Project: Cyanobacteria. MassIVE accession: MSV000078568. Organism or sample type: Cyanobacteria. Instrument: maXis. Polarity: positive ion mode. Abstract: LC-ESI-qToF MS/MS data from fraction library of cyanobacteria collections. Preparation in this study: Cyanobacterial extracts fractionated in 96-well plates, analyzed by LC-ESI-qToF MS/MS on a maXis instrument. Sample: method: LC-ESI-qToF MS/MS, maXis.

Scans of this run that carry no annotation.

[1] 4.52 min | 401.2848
                M/Z  Relative intensity
            109.098                  41
            205.084                 100
            211.161                  27
            245.109                  63
            339.196                  50
            357.164                  41
            360.170                  41
            387.219                  28
            399.212                  85
            399.253                  36

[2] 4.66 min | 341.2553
                M/Z  Relative intensity
            149.052                  29
            171.086                  29
            205.129                  29
            235.074                  29
            261.139                  29
            263.166                  29
            295.103                  32
            300.184                  30
            321.108                  30
            323.192                 100

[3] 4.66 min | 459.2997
                M/Z  Relative intensity
            135.075                  61
            268.155                  57
            315.159                  63
            317.139                  79
            339.194                  89
            343.190                  57
            399.208                  70
            400.221                 100
            441.327                  78
            457.327                  61

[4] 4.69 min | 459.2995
                M/Z  Relative intensity
            121.067                  94
            177.136                  82
            249.097                  80
            300.989                  79
            317.129                 100
            318.141                  80
            335.066                  80
            337.182                  77
            393.200                  88
            415.284                  89

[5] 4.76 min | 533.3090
                M/Z  Relative intensity
            335.142                  33
            337.179                  36
            383.063                  36
            385.193                  32
            397.198                 100
            445.219                  48
            456.222                  32
            457.228                  33
            473.213                  82
            474.224                  62

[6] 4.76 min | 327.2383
                M/Z  Relative intensity
            116.104                  63
            121.103                  54
            147.083                  58
            210.170                  51
            225.160                  55
            237.118                  61
            249.140                  61
            263.186                  53
            285.148                  73
            325.225                 100

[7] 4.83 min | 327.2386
                M/Z  Relative intensity
            147.917                  57
            190.993                  57
            197.075                  80
            202.014                  60
            251.166                  64
            267.205                  85
            285.281                  77
            287.158                  80
            318.699                  58
            325.239                 100

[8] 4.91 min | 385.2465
                M/Z  Relative intensity
            163.106                   8
            193.097                   9
            249.145                  28
            286.249                  14
            305.070                   9
            309.203                 100
            310.208                  21
            325.208                  13
            339.155                  23
            383.211                  17

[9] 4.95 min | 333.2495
                M/Z  Relative intensity
            188.077                  69
            217.079                  51
            229.080                  30
            246.158                  48
            249.140                  40
            307.154                  30
            307.891                  30
            313.171                  47
            325.169                  29
            331.185                 100

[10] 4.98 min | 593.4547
                M/Z  Relative intensity
            149.090                  17
            307.155                  18
            309.203                 100
            310.205                  25
            311.153                   7
            325.176                  18
            326.165                   8
            343.188                   7
            479.271                   7
            591.357                   8

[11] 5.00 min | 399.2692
                M/Z  Relative intensity
            159.082                  42
            264.045                  45
            307.157                  87
            313.173                  67
            317.139                  47
            319.178                  46
            339.193                  82
            353.673                  47
            355.192                 100
            397.292                  44

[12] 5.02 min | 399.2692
                M/Z  Relative intensity
            217.080                  79
            273.146                  70
            291.195                  54
            307.160                  57
            331.180                  52
            340.194                  56
            341.207                 100
            355.187                  63
            397.187                  61
            397.222                  76

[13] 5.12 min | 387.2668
                M/Z  Relative intensity
            159.120                  10
            163.073                  10
            172.082                  10
            207.099                  47
            208.104                  19
            309.201                 100
            310.205                  19
            347.199                  10
            349.222                  11
            385.231                  13

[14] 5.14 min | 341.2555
                M/Z  Relative intensity
             97.063                  10
            159.110                  13
            205.126                  11
            219.021                  11
            277.184                  12
            282.797                  10
            323.197                  24
            328.071                  10
            339.193                 100
            339.254                  21

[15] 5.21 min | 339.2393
                M/Z  Relative intensity
            153.128                  18
            259.281                  43
            301.216                  18
            317.155                  17
            319.150                  19
            323.198                 100
            324.204                  20
            337.108                  27
            337.235                  25
            339.240                  34

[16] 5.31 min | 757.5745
                M/Z  Relative intensity
            115.076                  70
            231.170                  64
            250.179                  66
            284.084                  63
            331.122                  68
            347.225                  68
            363.209                 100
            417.231                  87
            570.739                  72
            681.038                  74

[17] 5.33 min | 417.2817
                M/Z  Relative intensity
            205.077                  43
            215.102                  22
            219.102                  38
            243.137                  27
            245.115                  34
            259.131                 100
            260.131                  31
            285.144                  23
            313.182                  32
            371.183                  91

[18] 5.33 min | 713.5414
                M/Z  Relative intensity
            211.088                  53
            268.046                  60
            339.192                  76
            347.063                  51
            349.164                  52
            363.237                  51
            371.230                 100
            405.263                  53
            473.069                  56
            547.066                  54

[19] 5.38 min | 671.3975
                M/Z  Relative intensity
            385.187                  12
            493.211                   9
            510.234                   9
            537.252                   9
            579.260                  18
            593.276                  10
            594.268                   8
            608.261                   9
            653.290                   9
            669.419                 100

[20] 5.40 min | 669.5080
                M/Z  Relative intensity
            263.138                  64
            356.164                  60
            357.204                  69
            359.217                  63
            373.161                  91
            579.255                  76
            581.279                  65
            593.274                  66
            594.275                  69
            599.299                 100

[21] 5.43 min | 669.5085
                M/Z  Relative intensity
            182.990                  55
            190.095                  73
            191.079                  51
            288.151                  62
            317.182                  69
            371.164                  82
            406.724                  55
            434.317                  53
            653.304                 100
            667.309                  57

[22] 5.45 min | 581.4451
                M/Z  Relative intensity
            155.074                  55
            165.042                  43
            262.107                  45
            295.162                  76
            301.181                 100
            313.220                  57
            347.159                  62
            452.720                  49
            547.384                  47
            562.228                  42

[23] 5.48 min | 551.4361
                M/Z  Relative intensity
            263.132                  68
            264.137                  22
            279.190                  57
            280.196                  17
            281.140                  48
            293.209                  31
            295.159                 100
            296.161                  22
            313.167                  64
            314.175                  20

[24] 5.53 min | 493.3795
                M/Z  Relative intensity
            121.905                  68
            185.131                  66
            298.677                  74
            313.167                 100
            397.069                  61
            407.209                  85
            421.170                  61
            421.219                  61
            475.276                  61
            493.383                  91

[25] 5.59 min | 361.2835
                M/Z  Relative intensity
            188.122                  29
            188.158                  29
            192.068                  41
            206.904                  30
            221.127                  32
            223.129                  31
            227.143                  33
            260.097                  30
            343.236                  30
            359.220                 100

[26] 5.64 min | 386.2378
                M/Z  Relative intensity
            133.066                  77
            165.088                  67
            177.117                  66
            196.112                  57
            261.110                 100
            271.159                  72
            272.158                  78
            317.206                  75
            319.193                  61
            339.216                  68

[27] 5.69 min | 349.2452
                M/Z  Relative intensity
            106.068                  35
            171.201                  37
            187.040                  37
            211.063                  37
            213.787                  36
            215.177                  39
            259.102                  48
            271.226                  35
            275.202                  36
            347.217                 100

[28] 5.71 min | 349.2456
                M/Z  Relative intensity
            137.136                  24
            145.063                  23
            145.109                  24
            151.076                  21
            151.093                  23
            154.078                  22
            209.108                  21
            324.158                  29
            332.135                  25
            347.219                 100

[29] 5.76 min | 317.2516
                M/Z  Relative intensity
            145.101                  36
            157.100                  21
            173.130                  20
            178.097                  22
            239.181                  27
            259.130                  28
            281.189                  24
            299.199                 100
            301.215                  22
            315.194                  96

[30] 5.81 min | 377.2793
                M/Z  Relative intensity
            131.083                  17
            251.158                  15
            266.142                  15
            293.206                  28
            297.182                  21
            317.203                  15
            336.251                  22
            343.225                 100
            344.226                  17
            375.216                  22

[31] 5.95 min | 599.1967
                M/Z  Relative intensity
            149.021                  60
            151.113                  40
            219.134                  41
            265.174                  51
            277.219                  51
            286.040                  44
            317.211                  87
            325.169                  54
            578.135                 100
            579.136                  55

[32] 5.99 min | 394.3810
                M/Z  Relative intensity
            149.075                   7
            163.010                   7
            210.105                   7
            237.142                   7
            308.042                   8
            317.208                 100
            318.210                  14
            339.264                   9
            375.185                   7
            379.284                   7

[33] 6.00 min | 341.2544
                M/Z  Relative intensity
            107.088                  11
            169.101                  10
            173.134                  10
            241.199                  10
            265.177                  18
            274.124                  10
            277.167                  12
            283.230                  10
            325.214                  39
            339.191                 100

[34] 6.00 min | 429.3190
                M/Z  Relative intensity
            123.117                  10
            191.057                  10
            233.111                  11
            239.132                  16
            309.218                 100
            310.222                  32
            311.225                  16
            369.237                  54
            370.239                  35
            429.314                  12

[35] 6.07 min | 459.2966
                M/Z  Relative intensity
            149.096                   5
            311.191                  11
            339.191                  35
            340.197                  10
            371.219                   6
            382.193                   4
            385.234                   5
            399.214                 100
            400.217                  51
            401.220                   4

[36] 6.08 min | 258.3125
                M/Z  Relative intensity
            110.026                  38
            130.083                  33
            133.099                  38
            175.055                  38
            191.090                  34
            203.142                  32
            213.119                  32
            229.135                  37
            234.017                  45
            256.300                 100

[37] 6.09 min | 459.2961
                M/Z  Relative intensity
            107.087                  11
            311.195                   9
            312.197                   8
            339.196                  16
            340.193                   7
            381.204                   8
            399.213                 100
            400.218                  33
            457.251                   8
            457.331                   6

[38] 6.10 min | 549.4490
                M/Z  Relative intensity
            105.065                  57
            131.088                  57
            236.208                 100
            375.173                  55
            405.901                  88
            471.846                  59
            484.033                  63
            490.191                  55
            546.978                  67
            547.432                  53

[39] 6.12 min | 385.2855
                M/Z  Relative intensity
            122.086                  47
            206.103                  53
            207.142                  53
            264.163                  51
            299.122                  62
            307.233                  61
            321.214                  50
            323.053                  55
            343.030                  48
            383.216                 100

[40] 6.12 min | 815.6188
                M/Z  Relative intensity
            200.987                  86
            214.102                  92
            245.075                  79
            275.170                  76
            286.977                  79
            402.202                  76
            429.169                  87
            436.003                  89
            446.832                  78
            658.595                 100

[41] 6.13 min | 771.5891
                M/Z  Relative intensity
            149.145                  73
            171.074                  69
            285.143                  69
            343.217                  67
            357.168                  65
            361.223                 100
            419.248                  73
            421.159                  64
            448.205                  67
            615.290                  79

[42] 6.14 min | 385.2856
                M/Z  Relative intensity
            216.111                  60
            257.113                 100
            263.133                  33
            314.212                  34
            323.192                  41
            330.172                  37
            343.251                  36
            383.167                  50
            383.219                  75
            383.270                  80

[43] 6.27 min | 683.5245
                M/Z  Relative intensity
            219.107                  56
            231.113                  58
            297.211                  56
            345.212                  84
            346.232                  56
            363.251                  88
            372.190                  61
            403.243                 100
            597.344                  59
            599.359                  72

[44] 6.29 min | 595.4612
                M/Z  Relative intensity
            107.041                  43
            205.099                  45
            220.142                  67
            287.145                  52
            301.136                 100
            305.224                  44
            317.211                  65
            318.106                  43
            355.245                  50
            509.268                  55

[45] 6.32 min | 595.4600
                M/Z  Relative intensity
            243.122                  50
            301.145                 100
            303.196                  69
            319.226                  59
            321.205                  47
            322.206                  36
            326.234                  38
            359.184                  40
            509.272                  56
            582.242                  51

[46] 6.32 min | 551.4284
                M/Z  Relative intensity
            186.090                  57
            191.985                  64
            199.087                  59
            204.193                  54
            220.063                  60
            254.117                  57
            296.704                  71
            465.249                  61
            549.245                  72
            549.367                 100

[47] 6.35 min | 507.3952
                M/Z  Relative intensity
            112.050                  88
            142.062                  72
            239.099                  82
            243.088                  74
            245.112                 100
            336.189                  78
            341.241                 100
            371.094                  78
            422.223                  96
            462.199                  74

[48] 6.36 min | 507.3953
                M/Z  Relative intensity
            123.082                  77
            127.048                  70
            155.061                  61
            171.978                  64
            199.143                 100
            304.204                  60
            325.193                  61
            370.175                  63
            421.226                  68
            433.257                  63

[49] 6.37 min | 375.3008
                M/Z  Relative intensity
             92.055                  41
            103.051                  40
            109.101                  39
            196.088                  40
            199.011                  44
            289.133                  53
            295.185                  39
            301.158                  46
            372.288                  46
            373.230                 100

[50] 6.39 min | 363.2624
                M/Z  Relative intensity
            150.109                  39
            155.107                  44
            169.101                  42
            187.114                  37
            195.103                  51
            208.137                  37
            262.178                  84
            273.145                 100
            361.197                  52
            361.231                  67

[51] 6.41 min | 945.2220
                M/Z  Relative intensity
            447.066                  86
            448.071                  22
            449.065                  57
            450.067                  10
            451.063                  14
            483.043                  94
            484.047                  31
            485.040                 100
            486.044                  27
            487.038                  29

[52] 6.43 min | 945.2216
                M/Z  Relative intensity
            447.067                  75
            448.069                  21
            449.063                  50
            450.066                  12
            451.061                   8
            483.044                  95
            484.045                  25
            485.041                 100
            486.042                  19
            487.038                  25

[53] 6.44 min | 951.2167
                M/Z  Relative intensity
            447.065                  33
            448.069                  17
            449.063                  69
            450.066                  18
            451.062                  28
            483.043                  23
            485.040                 100
            486.042                  33
            487.038                  63
            488.040                  24

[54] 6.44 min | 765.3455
                M/Z  Relative intensity
            303.191                 100
            304.192                  29
            447.066                  65
            448.069                  29
            449.064                  64
            483.043                  84
            484.038                  18
            485.041                  77
            486.039                  26
            487.035                  35

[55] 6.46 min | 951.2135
                M/Z  Relative intensity
            447.068                  47
            449.065                  78
            450.067                  26
            451.062                  32
            483.045                  27
            484.047                  19
            485.042                 100
            486.044                  34
            487.039                  83
            488.041                  27

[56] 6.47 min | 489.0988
                M/Z  Relative intensity
            210.994                  15
            427.032                  13
            448.068                  32
            449.065                 100
            450.069                  52
            451.064                  72
            452.064                  18
            486.042                  38
            486.310                  17
            487.037                  76

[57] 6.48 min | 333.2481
                M/Z  Relative intensity
            163.110                  11
            181.081                  20
            193.085                  69
            193.112                  15
            231.095                  10
            233.114                  10
            257.220                  10
            289.152                  26
            317.209                  11
            331.222                 100

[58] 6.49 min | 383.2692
                M/Z  Relative intensity
            173.018                   6
            174.022                   6
            179.069                  10
            303.196                   8
            305.125                   5
            307.220                   9
            323.198                 100
            324.198                  20
            325.201                   6
            341.204                   5

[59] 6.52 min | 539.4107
                M/Z  Relative intensity
            100.122                   7
            108.062                   7
            163.041                   8
            289.148                 100
            290.147                  18
            307.158                  23
            479.754                   7
            496.661                   8
            536.334                   9
            537.298                   7

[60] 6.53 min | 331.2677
                M/Z  Relative intensity
            107.075                  18
            193.082                 100
            194.095                  22
            227.146                  17
            233.108                  26
            289.151                  45
            307.158                  18
            315.193                  18
            329.216                  23
            329.243                  56

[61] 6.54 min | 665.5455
                M/Z  Relative intensity
            303.195                  38
            331.220                 100
            335.184                  57
            336.197                  37
            353.200                  71
            355.225                  93
            356.221                  52
            364.221                  36
            375.249                  46
            663.514                  44

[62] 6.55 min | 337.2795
                M/Z  Relative intensity
            207.099                 100
            208.102                  13
            258.281                   3
            289.146                   3
            290.155                   3
            319.224                   8
            320.230                   3
            320.259                   3
            335.185                   5
            335.221                   3

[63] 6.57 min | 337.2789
                M/Z  Relative intensity
            141.138                   5
            165.090                   6
            207.099                 100
            208.101                  24
            235.129                   6
            261.220                   5
            289.153                   5
            319.224                   7
            335.184                   7
            335.218                   5

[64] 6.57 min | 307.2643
                M/Z  Relative intensity
            109.001                  33
            156.108                  30
            169.101                  28
            171.097                  31
            189.161                  40
            267.115                  39
            273.184                  28
            284.125                  42
            305.161                 100
            305.205                  84

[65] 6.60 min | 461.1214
                M/Z  Relative intensity
            134.096                  62
            146.031                  16
            171.019                  24
            179.001                  33
            188.053                  21
            207.000                  31
            208.992                  20
            219.095                 100
            242.971                  49
            244.969                  46

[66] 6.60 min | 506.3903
                M/Z  Relative intensity
            129.054                  76
            158.962                  76
            203.065                  78
            281.120                  76
            313.213                 100
            322.680                  74
            410.191                  75
            421.232                  74
            465.722                  79
            506.389                  87

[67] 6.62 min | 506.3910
                M/Z  Relative intensity
            119.905                  91
            124.988                  93
            167.078                  91
            244.078                  90
            260.080                 100
            289.152                  98
            331.143                  93
            340.105                  93
            355.267                 100
            431.203                  91

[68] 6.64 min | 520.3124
                M/Z  Relative intensity
            135.118                  29
            397.210                  43
            398.193                  31
            406.243                  45
            457.219                 100
            458.225                  64
            460.233                  33
            483.346                  29
            517.370                 100
            518.247                  80

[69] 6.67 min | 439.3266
                M/Z  Relative intensity
            123.076                   9
            139.070                  11
            187.062                   8
            221.190                 100
            222.196                  11
            267.171                   7
            277.218                   8
            319.224                  14
            339.116                   8
            437.238                  11

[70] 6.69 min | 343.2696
                M/Z  Relative intensity
            129.025                  41
            131.093                  28
            217.121                  31
            230.037                  29
            259.148                  29
            265.151                  40
            299.697                  32
            316.116                  30
            341.210                 100
            341.257                  42

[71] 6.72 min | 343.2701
                M/Z  Relative intensity
            117.079                  59
            155.089                  50
            175.112                  52
            226.070                  47
            325.210                  54
            327.238                  69
            331.199                  50
            340.697                  49
            341.201                  84
            341.268                 100

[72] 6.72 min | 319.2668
                M/Z  Relative intensity
            125.068                  18
            131.086                  18
            145.097                  19
            151.081                  18
            183.120                  18
            217.068                  19
            221.186                  19
            271.165                  23
            303.232                  29
            317.211                 100

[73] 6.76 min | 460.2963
                M/Z  Relative intensity
            134.098                  38
            143.029                  12
            146.068                  55
            217.079                  11
            219.095                  66
            242.972                  39
            244.971                  35
            337.157                 100
            338.160                  34
            399.218                  12

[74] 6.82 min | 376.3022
                M/Z  Relative intensity
            128.071                  80
            169.091                  71
            210.105                  73
            245.140                  76
            250.135                  99
            309.267                  76
            315.932                  74
            333.172                 100
            374.213                  74
            374.253                  80

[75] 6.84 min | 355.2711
                M/Z  Relative intensity
            134.100                  26
            147.084                  30
            177.055                  36
            237.149                  23
            313.174                  61
            323.198                  30
            332.932                  23
            341.211                  21
            353.207                 100
            353.266                  35

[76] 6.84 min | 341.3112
                M/Z  Relative intensity
            142.121                  61
            165.065                 100
            166.079                  61
            175.151                  57
            227.182                  57
            229.130                  64
            307.223                  57
            307.248                  59
            327.162                  57
            327.987                  66

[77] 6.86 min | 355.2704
                M/Z  Relative intensity
            135.116                  46
            138.053                  30
            145.181                  28
            159.121                  33
            221.122                  31
            242.025                  29
            253.125                  35
            321.235                  32
            331.197                  33
            353.208                 100

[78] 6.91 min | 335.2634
                M/Z  Relative intensity
            206.125                  12
            223.132                  11
            234.159                  13
            235.130                 100
            236.135                  16
            255.168                   9
            275.160                  52
            317.210                  11
            333.209                   8
            333.241                  10

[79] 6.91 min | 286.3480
                M/Z  Relative intensity
            126.096                  31
            156.110                  31
            157.076                  33
            181.108                  36
            181.159                  61
            216.180                  33
            224.213                  39
            239.183                  53
            252.201                 100
            254.209                  34

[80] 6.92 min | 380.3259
                M/Z  Relative intensity
            133.106                  26
            134.106                  30
            227.161                  28
            233.166                  27
            251.033                  27
            272.147                  29
            279.165                  25
            305.207                 100
            316.328                  29
            337.256                  26

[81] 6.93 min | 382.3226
                M/Z  Relative intensity
            136.049                  16
            201.032                  19
            209.062                  15
            304.200                  15
            305.205                  73
            306.214                  26
            346.055                  16
            347.193                  16
            349.310                  16
            380.277                 100

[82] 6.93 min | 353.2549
                M/Z  Relative intensity
            106.073                  68
            135.120                  84
            173.100                  73
            181.057                  62
            191.046                  65
            199.146                  64
            267.157                 100
            316.268                  67
            321.192                  65
            351.285                  78

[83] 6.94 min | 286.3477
                M/Z  Relative intensity
             96.090                  29
            114.099                  32
            122.102                  44
            155.104                  30
            156.113                  41
            201.086                  31
            224.207                 100
            257.137                  30
            257.188                  54
            284.293                  48

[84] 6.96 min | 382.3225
                M/Z  Relative intensity
            151.010                  25
            214.081                  24
            223.959                  23
            271.081                  33
            305.211                 100
            307.215                  55
            317.210                  36
            380.208                  35
            380.250                  32
            380.279                  28

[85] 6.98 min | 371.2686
                M/Z  Relative intensity
            167.060                  10
            203.103                  12
            204.111                  36
            221.113                   9
            233.114                  12
            244.140                  11
            245.114                  18
            285.144                 100
            286.149                   9
            353.208                  11

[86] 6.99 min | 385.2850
                M/Z  Relative intensity
            138.066                  14
            177.052                  27
            237.118                  14
            240.880                  14
            305.206                  45
            306.211                  35
            309.201                 100
            310.204                  20
            315.176                  15
            341.126                  36

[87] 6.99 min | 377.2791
                M/Z  Relative intensity
            167.101                  18
            183.124                  18
            230.196                  18
            262.180                  20
            279.171                  20
            299.186                  24
            299.214                  29
            355.165                  17
            374.239                  19
            375.253                 100

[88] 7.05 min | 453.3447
                M/Z  Relative intensity
            114.914                   7
            138.103                   7
            149.138                  13
            221.189                 100
            222.192                  27
            223.197                   9
            277.216                  12
            319.226                  18
            320.232                   7
            435.273                   8

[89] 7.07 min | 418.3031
                M/Z  Relative intensity
            109.101                  36
            134.984                  45
            135.000                  34
            152.047                  35
            187.152                  42
            219.140                  49
            248.138                  35
            272.220                  34
            299.198                 100
            317.122                  37

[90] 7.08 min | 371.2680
                M/Z  Relative intensity
            205.083                  85
            219.103                   8
            243.061                  15
            245.115                  26
            273.142                   8
            285.149                  19
            353.206                  11
            369.073                   8
            369.126                 100
            369.239                  81

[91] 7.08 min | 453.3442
                M/Z  Relative intensity
            110.068                   8
            123.081                  15
            135.086                   9
            161.131                   8
            179.105                  14
            221.189                 100
            222.192                  30
            223.192                   9
            319.225                  11
            320.228                  13

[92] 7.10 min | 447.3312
                M/Z  Relative intensity
            138.111                  67
            184.180                  66
            261.029                  66
            284.135                  67
            309.187                  76
            335.143                 100
            337.180                  67
            383.662                  75
            408.324                  67
            445.280                  78

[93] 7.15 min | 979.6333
                M/Z  Relative intensity
            299.198                   5
            321.183                  18
            322.183                   7
            381.203                  25
            382.208                  11
            441.225                  28
            442.227                   9
            501.246                 100
            502.248                  28
            503.249                   5

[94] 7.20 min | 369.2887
                M/Z  Relative intensity
            105.069                  77
            146.043                  69
            153.025                  77
            165.051                 100
            243.063                  76
            259.161                  74
            291.174                  89
            305.169                  73
            347.661                  74
            367.228                  78

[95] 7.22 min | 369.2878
                M/Z  Relative intensity
            141.993                  55
            161.133                  52
            186.871                  61
            282.166                  62
            284.148                  54
            285.146                  53
            291.167                 100
            321.171                  54
            335.271                  56
            367.152                  69

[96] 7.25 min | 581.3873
                M/Z  Relative intensity
            291.157                  31
            421.237                  42
            435.248                  28
            436.256                  39
            465.225                  28
            479.250                  39
            494.270                  64
            495.268                  39
            553.273                 100
            555.291                  32

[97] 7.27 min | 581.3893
                M/Z  Relative intensity
            421.239                  78
            422.241                  56
            479.249                  53
            493.258                  49
            494.265                 100
            495.273                  46
            507.275                  27
            552.272                  25
            553.278                  97
            554.283                  64

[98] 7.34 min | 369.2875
                M/Z  Relative intensity
            107.086                   7
            151.150                   7
            155.105                   7
            191.104                   7
            303.205                   8
            309.793                   8
            329.251                   9
            338.698                   7
            366.131                   9
            367.224                 100

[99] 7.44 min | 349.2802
                M/Z  Relative intensity
            135.079                  12
            163.080                   8
            220.143                 100
            221.148                  13
            234.156                  11
            238.218                   8
            252.133                  13
            261.144                  58
            262.148                  10
            347.254                   8

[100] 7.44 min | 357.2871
                M/Z  Relative intensity
            119.083                  29
            133.102                  24
            147.121                  26
            157.104                  24
            209.043                  25
            263.101                  26
            328.219                  24
            355.182                  48
            355.219                 100
            355.285                  38
